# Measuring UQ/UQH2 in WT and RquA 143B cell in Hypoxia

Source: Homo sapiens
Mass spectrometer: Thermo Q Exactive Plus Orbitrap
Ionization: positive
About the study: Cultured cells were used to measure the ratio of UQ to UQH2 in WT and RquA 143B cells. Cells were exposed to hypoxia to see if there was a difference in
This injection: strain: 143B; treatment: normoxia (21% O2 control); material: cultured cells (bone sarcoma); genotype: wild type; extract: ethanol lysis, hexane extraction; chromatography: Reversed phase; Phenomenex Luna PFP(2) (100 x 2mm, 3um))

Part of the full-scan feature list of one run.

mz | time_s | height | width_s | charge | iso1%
826.714 | 283 | 4.3e5 | 3 | - | -
756.547 | 283 | 4.0e5 | 6 | - | -
646.613 | 283 | 1.7e7 | 2 | 1 | 47
668.594 | 283 | 8.6e6 | 2 | 1 | 45
617.508 | 283 | 2.5e6 | 2 | - | -
684.568 | 283 | 1.5e6 | 2 | 1 | 43
633.485 | 283 | 1.4e6 | 2 | 1 | 40
734.558 | 283 | 1.3e6 | 4 | - | -
610.592 | 283 | 8.2e5 | 2 | - | -
849.699 | 283 | 5.4e5 | 4 | - | -
704.571 | 283 | 4.6e5 | 3 | - | -
770.578 | 283 | 4.6e5 | 2 | - | -
767.584 | 283 | 3.2e5 | 5 | - | -
602.587 | 283 | 9.5e6 | 3 | 1 | 42
620.598 | 283 | 6.6e6 | 3 | 1 | 44
766.560 | 283 | 4.3e5 | 5 | - | -
672.628 | 283 | 2.9e5 | 5 | 1 | 47
642.579 | 284 | 3.0e6 | 4 | - | -
864.664 | 284 | 3.7e5 | 5 | - | -
643.590 | 285 | 1.3e6 | 2 | 1 | 24
616.561 | 285 | 1.3e6 | 3 | - | -
658.549 | 285 | 4.7e5 | 4 | - | -
770.532 | 285 | 2.9e5 | 1 | - | -
615.623 | 285 | 3.8e5 | 8 | - | -
617.583 | 285 | 3.1e5 | 2 | - | -
770.523 | 286 | 3.5e5 | 3 | - | -
679.584 | 287 | 6.7e5 | 2 | 1 | 41
615.638 | 288 | 3.8e5 | 4 | - | -
770.501 | 288 | 3.0e5 | 3 | - | -
616.603 | 289 | 2.7e6 | 5 | 1 | 45
634.614 | 289 | 2.4e6 | 5 | 1 | 47
656.596 | 289 | 1.7e6 | 5 | 1 | 47
672.563 | 289 | 3.2e5 | 3 | 1 | 47
878.684 | 289 | 8.1e5 | 6 | 1 | 60
660.623 | 290 | 3.5e5 | 3 | - | -
998.289 | 290 | 9.3e5 | 2 | 1 | 73
610.611 | 291 | 4.7e5 | 6 | 1 | 37
862.710 | 291 | 2.3e6 | 6 | 1 | 55
603.523 | 291 | 2.2e6 | 4 | 1 | 39
608.599 | 291 | 1.0e6 | 3 | 1 | 49
840.730 | 291 | 7.8e5 | 6 | - | -
672.569 | 291 | 3.0e5 | 1 | - | -
822.727 | 292 | 4.7e5 | 6 | 1 | 56
841.734 | 292 | 4.4e5 | 6 | - | -
605.533 | 293 | 5.8e5 | 3 | 1 | 44
770.557 | 293 | 3.2e5 | 2 | - | -
647.459 | 293 | 1.6e7 | 2 | 1 | 46
645.540 | 293 | 9.4e5 | 2 | - | -
661.518 | 293 | 6.0e5 | 2 | 1 | 39
704.569 | 293 | 3.7e5 | 5 | - | -
646.531 | 293 | 3.7e5 | 2 | - | -
766.559 | 293 | 3.4e5 | 6 | - | -
832.586 | 293 | 3.0e5 | 4 | 1 | 63
750.407 | 293 | 2.3e6 | 3 | 1 | 50
615.622 | 293 | 4.0e5 | 3 | - | -
806.552 | 293 | 3.4e5 | 5 | 1 | 59
636.627 | 294 | 4.4e5 | 8 | - | -
823.663 | 294 | 2.9e5 | 2 | 1 | 59
671.614 | 294 | 6.8e6 | 3 | - | -
619.524 | 294 | 4.5e5 | 2 | - | -
673.621 | 294 | 2.8e5 | 3 | - | -
610.185 | 294 | 1.3e6 | 3 | 1 | 56
630.619 | 295 | 2.2e7 | 5 | 1 | 48
648.629 | 295 | 2.0e7 | 5 | 1 | 47
670.610 | 295 | 1.5e7 | 3 | - | -
686.584 | 295 | 3.0e6 | 3 | - | -
672.618 | 295 | 1.7e6 | 3 | - | -
687.588 | 295 | 1.5e6 | 3 | 1 | 38
656.635 | 295 | 5.6e5 | 4 | 1 | 50
696.626 | 295 | 4.2e5 | 4 | 1 | 52
674.644 | 295 | 6.4e5 | 4 | - | -
675.648 | 296 | 3.2e5 | 4 | 1 | 25
604.604 | 298 | 6.5e6 | 5 | 1 | 44
622.614 | 298 | 5.2e6 | 4 | 1 | 46
644.594 | 298 | 2.2e6 | 5 | 1 | 43
660.568 | 298 | 5.7e5 | 4 | 1 | 43
633.635 | 299 | 9.2e5 | 4 | - | -
770.503 | 300 | 3.4e5 | 17 | - | -
606.615 | 301 | 1.1e6 | 6 | 1 | 36
615.635 | 301 | 4.5e5 | 10 | - | -
652.652 | 302 | 3.5e5 | 5 | 1 | 20
650.644 | 302 | 3.2e6 | 5 | 1 | 44
644.631 | 304 | 1.1e6 | 4 | 1 | 50
662.646 | 304 | 9.5e5 | 6 | - | -
684.628 | 304 | 7.8e5 | 5 | - | -
610.593 | 304 | 4.9e5 | 12 | - | -
663.633 | 304 | 4.7e5 | 5 | - | -
615.622 | 304 | 4.5e5 | 1 | - | -
609.582 | 304 | 4.4e5 | 3 | - | -
685.614 | 304 | 3.8e5 | 5 | - | -
646.618 | 305 | 3.8e5 | 5 | - | -
751.559 | 305 | 3.2e5 | 5 | - | -
624.629 | 305 | 1.4e6 | 4 | 1 | 44
619.622 | 306 | 1.7e6 | 4 | - | -
638.644 | 306 | 3.8e5 | 9 | - | -
658.610 | 306 | 2.0e6 | 3 | 1 | 46
620.627 | 306 | 5.1e5 | 5 | 1 | 21
674.579 | 306 | 3.1e5 | 4 | - | -
618.618 | 306 | 3.8e6 | 4 | - | -
636.629 | 306 | 3.0e6 | 4 | 1 | 46
605.540 | 307 | 2.8e5 | 2 | 1 | 46
615.572 | 309 | 1.4e6 | 6 | 1 | 49
631.623 | 309 | 7.1e5 | 5 | - | -
600.609 | 309 | 5.5e5 | 7 | 1 | 54
676.660 | 311 | 2.5e6 | 4 | 1 | 50
658.650 | 311 | 2.3e6 | 4 | 1 | 49
698.642 | 311 | 1.3e6 | 4 | 1 | 49
714.617 | 311 | 4.0e5 | 3 | 1 | 47
685.204 | 312 | 7.9e5 | 4 | - | -
687.201 | 312 | 2.9e5 | 4 | - | -
684.202 | 313 | 1.2e6 | 4 | - | -
686.201 | 313 | 6.4e5 | 4 | - | -
615.585 | 313 | 8.2e5 | 3 | - | -
616.589 | 314 | 3.5e5 | 3 | - | -
770.521 | 314 | 2.9e5 | 2 | 1 | 51
632.634 | 314 | 1.9e7 | 5 | 1 | 47
650.644 | 314 | 1.7e7 | 5 | 1 | 47
672.626 | 314 | 8.3e6 | 4 | 1 | 48
688.600 | 314 | 2.5e6 | 2 | 1 | 47
770.502 | 314 | 2.7e5 | 1 | - | -
609.642 | 317 | 2.8e5 | 3 | - | -
608.638 | 317 | 6.0e5 | 3 | - | -
770.501 | 317 | 3.3e5 | 3 | - | -
903.658 | 318 | 5.3e5 | 3 | 1 | 58
901.644 | 319 | 4.7e5 | 4 | 1 | 65
885.675 | 319 | 3.1e5 | 4 | 1 | 71
631.627 | 320 | 5.8e5 | 53 | - | -
615.622 | 320 | 5.3e5 | 5 | - | -
770.520 | 320 | 3.3e5 | 4 | - | -
796.574 | 321 | 4.2e5 | 4 | 1 | 58
653.664 | 324 | 5.5e5 | 7 | 1 | 24
664.658 | 325 | 7.7e5 | 6 | 1 | 49
686.639 | 325 | 3.1e5 | 5 | 1 | 48
646.651 | 326 | 7.7e5 | 7 | 1 | 49
871.735 | 326 | 3.0e5 | 9 | 1 | 60
616.642 | 327 | 2.9e5 | 5 | - | -
636.666 | 337 | 1.8e6 | 5 | 1 | 46
700.659 | 337 | 8.0e5 | 7 | - | -
678.676 | 337 | 1.7e6 | 7 | 1 | 47
660.666 | 337 | 1.7e6 | 7 | 1 | 46
701.660 | 337 | 4.1e5 | 7 | - | -
770.504 | 339 | 3.6e5 | 48 | - | -
796.594 | 345 | 4.6e5 | 44 | - | -
758.222 | 346 | 1.2e6 | 5 | - | -
813.633 | 346 | 4.2e5 | 6 | - | -
759.223 | 347 | 9.4e5 | 5 | - | -
760.221 | 347 | 7.9e5 | 5 | 1 | 49
870.585 | 347 | 9.6e5 | 5 | 1 | 58
892.561 | 347 | 5.1e5 | 4 | 1 | 58
908.541 | 347 | 4.3e5 | 4 | 1 | 59
885.673 | 354 | 1.9e6 | 5 | 1 | 65
880.718 | 354 | 1.5e6 | 5 | 1 | 65
903.649 | 354 | 7.8e5 | 5 | - | -
865.693 | 354 | 4.1e5 | 6 | - | -
901.646 | 355 | 2.6e6 | 5 | 1 | 64
863.692 | 355 | 1.6e6 | 5 | 1 | 64
616.641 | 357 | 2.8e5 | 39 | - | -
943.715 | 361 | 3.8e5 | 5 | 1 | 72
722.511 | 361 | 4.4e5 | 69 | - | -
796.573 | 368 | 2.9e5 | 7 | - | -
867.683 | 368 | 3.9e5 | 10 | 1 | 63
841.669 | 368 | 6.3e5 | 9 | 1 | 56
825.694 | 368 | 3.5e5 | 8 | - | -
815.654 | 370 | 5.7e5 | 6 | 1 | 55
799.680 | 370 | 3.2e5 | 6 | 1 | 56
614.623 | 375 | 1.8e6 | 276 | 1 | 38
612.608 | 375 | 1.5e6 | 259 | 1 | 46
772.274 | 375 | 3.4e5 | 5 | 1 | 76
919.715 | 375 | 3.1e5 | 7 | 1 | 63
945.730 | 375 | 3.1e5 | 6 | 1 | 66
796.595 | 375 | 2.8e5 | 6 | - | -
808.584 | 382 | 2.8e5 | 5 | - | -
829.669 | 384 | 3.5e5 | 7 | - | -
855.684 | 384 | 3.4e5 | 8 | - | -
921.728 | 391 | 4.0e5 | 11 | - | -
897.722 | 392 | 2.9e5 | 8 | - | -
895.715 | 393 | 9.5e5 | 8 | 1 | 61
879.750 | 393 | 4.2e5 | 8 | - | -
869.699 | 394 | 1.5e6 | 7 | - | -
871.704 | 394 | 4.0e5 | 8 | 1 | 32
870.702 | 394 | 8.8e5 | 8 | - | -
853.726 | 394 | 8.0e5 | 7 | 1 | 56
848.773 | 394 | 3.9e5 | 7 | 1 | 56
843.685 | 398 | 9.1e5 | 7 | - | -
827.711 | 398 | 4.9e5 | 7 | 1 | 53
844.688 | 398 | 5.1e5 | 7 | - | -
883.714 | 410 | 3.3e5 | 8 | 1 | 58
857.700 | 414 | 3.2e5 | 8 | 1 | 57
924.749 | 421 | 8.5e5 | 7 | 1 | 46
923.746 | 422 | 1.3e6 | 7 | - | -
907.773 | 422 | 6.3e5 | 7 | 1 | 63
897.731 | 424 | 2.2e6 | 7 | 1 | 63
881.757 | 424 | 1.2e6 | 7 | 1 | 60
876.803 | 424 | 4.6e5 | 7 | 1 | 65
855.741 | 429 | 8.7e5 | 7 | - | -
846.294 | 429 | 4.0e5 | 6 | 1 | 78
850.791 | 429 | 3.2e5 | 7 | 1 | 63
867.223 | 429 | 2.9e5 | 6 | 1 | 84
871.715 | 429 | 1.6e6 | 7 | 1 | 57
856.744 | 429 | 5.0e5 | 7 | - | -
845.700 | 435 | 2.9e5 | 8 | 1 | 53
951.776 | 457 | 3.5e5 | 9 | 1 | 65
909.789 | 462 | 5.8e5 | 8 | 1 | 63
925.761 | 462 | 1.2e6 | 8 | 1 | 63
899.746 | 469 | 1.0e6 | 9 | 1 | 60
883.774 | 469 | 4.6e5 | 10 | 1 | 59
760.863 | 486 | 1.2e6 | 57 | - | -
732.831 | 486 | 7.6e5 | 41 | 1 | 58
746.847 | 486 | 3.1e5 | 59 | 1 | 64
841.765 | 487 | 3.3e5 | 10 | - | -
761.867 | 514 | 7.0e5 | 57 | - | -
774.879 | 531 | 4.7e5 | 60 | - | -
789.897 | 532 | 1.2e6 | 72 | 1 | 31
775.882 | 532 | 2.8e5 | 72 | - | -
788.895 | 534 | 2.0e6 | 72 | - | -
796.514 | 559 | 2.8e5 | 7 | - | -
770.503 | 582 | 1.8e6 | 1 | - | -
830.570 | 582 | 5.5e5 | 1 | 1 | 54
828.486 | 583 | 7.5e5 | 2 | - | -
813.521 | 583 | 6.8e5 | 1 | - | -
819.617 | 583 | 4.6e5 | 1 | - | -
834.603 | 583 | 3.3e6 | 5 | 1 | 50
818.598 | 583 | 9.6e5 | 1 | - | -
816.561 | 583 | 9.3e5 | 1 | 1 | 56
805.608 | 583 | 6.5e5 | 1 | - | -
732.827 | 583 | 3.4e5 | 1 | - | -
710.514 | 583 | 2.8e5 | 2 | - | -
732.554 | 583 | 4.4e7 | 5 | 1 | 45
758.569 | 583 | 3.4e7 | 5 | 1 | 47
746.570 | 583 | 3.4e7 | 3 | 1 | 47
790.537 | 583 | 2.4e7 | 1 | 1 | 50
748.526 | 583 | 2.2e7 | 4 | 1 | 46
706.535 | 583 | 2.1e7 | 5 | 1 | 43
740.523 | 583 | 1.4e7 | 3 | 1 | 47
764.522 | 583 | 9.8e6 | 1 | 1 | 50
808.585 | 583 | 8.3e6 | 4 | 1 | 51
792.574 | 583 | 6.4e6 | 1 | - | -
796.589 | 583 | 5.6e6 | 2 | 1 | 47
722.512 | 583 | 5.2e6 | 1 | 1 | 46
768.548 | 583 | 5.1e6 | 3 | 1 | 36
754.565 | 583 | 4.9e6 | 2 | 1 | 44
780.585 | 583 | 4.7e6 | 3 | 1 | 46
793.592 | 583 | 2.7e6 | 2 | 1 | 46
778.581 | 583 | 2.1e6 | 3 | 1 | 49
752.553 | 583 | 1.6e6 | 3 | - | -
728.543 | 583 | 1.5e6 | 2 | - | -
806.584 | 583 | 1.5e6 | 1 | - | -
812.516 | 583 | 1.5e6 | 2 | - | -
772.599 | 583 | 1.4e6 | 3 | 1 | 46
832.591 | 583 | 1.3e6 | 2 | 1 | 54
822.600 | 583 | 1.3e6 | 2 | 1 | 48
649.517 | 583 | 1.2e6 | 1 | 1 | 44
788.514 | 583 | 1.1e6 | 3 | - | -
776.555 | 583 | 1.0e6 | 1 | - | -
702.541 | 583 | 9.4e5 | 3 | - | -
717.558 | 583 | 8.9e5 | 3 | - | -
730.549 | 583 | 7.4e5 | 3 | - | -
729.557 | 583 | 7.1e5 | 1 | - | -
762.496 | 583 | 6.8e5 | 3 | - | -
623.501 | 583 | 6.6e5 | 1 | 1 | 34
848.464 | 583 | 6.2e5 | 1 | 1 | 80
785.002 | 583 | 5.9e5 | 1 | - | -
820.594 | 583 | 5.7e5 | 1 | 1 | 40
745.565 | 583 | 4.9e5 | 3 | - | -
714.509 | 583 | 4.7e5 | 2 | 1 | 38
719.545 | 583 | 4.5e5 | 3 | - | -
692.534 | 583 | 4.4e5 | 1 | - | -
829.485 | 583 | 4.3e5 | 2 | - | -
600.508 | 583 | 3.7e5 | 3 | - | -
738.513 | 583 | 3.5e5 | 3 | 1 | 59
793.994 | 583 | 3.3e5 | 3 | - | -
605.548 | 583 | 3.6e6 | 2 | 1 | 41
730.559 | 583 | 5.9e5 | 2 | - | -
743.548 | 583 | 5.1e5 | 3 | - | -
790.025 | 583 | 3.5e5 | 2 | - | -
655.564 | 583 | 2.8e5 | 2 | 1 | 45
703.575 | 583 | 2.5e7 | 7 | 1 | 43
753.542 | 583 | 1.1e6 | 3 | - | -
797.010 | 583 | 5.9e5 | 2 | - | -
798.011 | 583 | 4.9e5 | 2 | 1 | 54
787.493 | 583 | 4.6e5 | 3 | - | -
806.995 | 583 | 4.2e5 | 2 | 1 | 66
781.024 | 583 | 4.0e5 | 3 | - | -
732.286 | 583 | 3.2e5 | 5 | - | -
757.563 | 583 | 2.9e5 | 4 | - | -
732.342 | 583 | 2.9e5 | 5 | - | -
847.453 | 583 | 9.4e5 | 2 | - | -
772.999 | 583 | 3.8e5 | 1 | - | -
805.592 | 583 | 4.6e5 | 2 | - | -
846.450 | 583 | 4.1e5 | 2 | - | -
779.022 | 583 | 3.7e5 | 1 | - | -
791.016 | 583 | 3.7e5 | 2 | - | -
787.016 | 583 | 3.6e5 | 2 | - | -
761.019 | 583 | 3.5e5 | 3 | - | -
802.479 | 583 | 9.0e5 | 3 | - | -
776.014 | 583 | 7.3e5 | 2 | - | -
775.023 | 583 | 7.1e5 | 2 | - | -
763.507 | 583 | 6.1e5 | 3 | 2 | 58
835.471 | 583 | 6.0e5 | 2 | - | -
798.586 | 583 | 5.9e5 | 2 | - | -
755.018 | 583 | 5.6e5 | 3 | 1 | 49
841.479 | 583 | 4.3e5 | 2 | - | -
873.478 | 583 | 3.5e5 | 3 | - | -
860.484 | 583 | 3.2e5 | 2 | - | -
850.476 | 583 | 2.8e5 | 2 | - | -
800.039 | 583 | 2.8e5 | 1 | - | -
803.486 | 584 | 1.7e6 | 2 | - | -
804.455 | 584 | 1.2e6 | 2 | - | -
785.010 | 584 | 6.3e5 | 2 | - | -
789.521 | 584 | 5.4e5 | 3 | - | -
777.006 | 584 | 5.3e5 | 3 | - | -
836.464 | 584 | 4.6e5 | 2 | - | -
772.007 | 584 | 4.0e5 | 2 | - | -
862.485 | 584 | 3.8e5 | 3 | - | -
782.995 | 584 | 3.6e5 | 1 | - | -
803.012 | 584 | 3.4e5 | 1 | - | -
853.493 | 584 | 3.4e5 | 2 | 1 | 80
794.995 | 584 | 3.1e5 | 3 | - | -
804.961 | 584 | 2.9e5 | 1 | - | -
805.446 | 584 | 1.1e6 | 2 | 1 | 56
769.004 | 584 | 4.3e5 | 3 | - | -
774.022 | 584 | 4.0e5 | 3 | - | -
784.011 | 584 | 3.6e5 | 2 | - | -
783.002 | 584 | 3.5e5 | 2 | - | -
803.980 | 584 | 3.5e5 | 1 | - | -
765.003 | 584 | 3.4e5 | 2 | 1 | 61
786.006 | 584 | 5.6e5 | 3 | - | -
778.009 | 584 | 5.1e5 | 2 | - | -
760.021 | 584 | 3.3e5 | 3 | - | -
779.031 | 584 | 2.8e5 | 2 | - | -
754.029 | 584 | 4.9e5 | 3 | - | -
775.540 | 584 | 1.2e6 | 5 | - | -
823.460 | 584 | 9.5e5 | 2 | 1 | 73
861.482 | 584 | 5.7e5 | 3 | - | -
697.899 | 584 | 5.4e5 | 1 | 2 | 67
768.014 | 584 | 5.2e5 | 3 | - | -
782.002 | 584 | 4.9e5 | 2 | - | -
833.605 | 584 | 3.8e5 | 1 | - | -
798.460 | 584 | 3.1e5 | 2 | 1 | 55
842.459 | 584 | 3.1e5 | 2 | - | -
773.012 | 584 | 3.1e5 | 2 | - | -
837.480 | 584 | 3.1e5 | 2 | - | -
843.445 | 584 | 2.9e5 | 1 | - | -
822.459 | 584 | 7.6e5 | 3 | - | -
797.454 | 584 | 3.5e5 | 2 | - | -
813.960 | 584 | 2.9e5 | 2 | - | -
748.012 | 584 | 2.9e5 | 3 | 1 | 44
766.538 | 585 | 1.6e7 | 6 | 1 | 48
786.617 | 585 | 4.3e5 | 1 | - | -
774.541 | 585 | 2.0e6 | 6 | - | -
736.547 | 585 | 3.0e5 | 5 | 1 | 53
729.596 | 585 | 3.9e5 | 1 | - | -
692.530 | 585 | 3.8e5 | 6 | 1 | 32
773.602 | 585 | 3.8e5 | 2 | - | -
745.551 | 586 | 3.0e5 | 3 | - | -
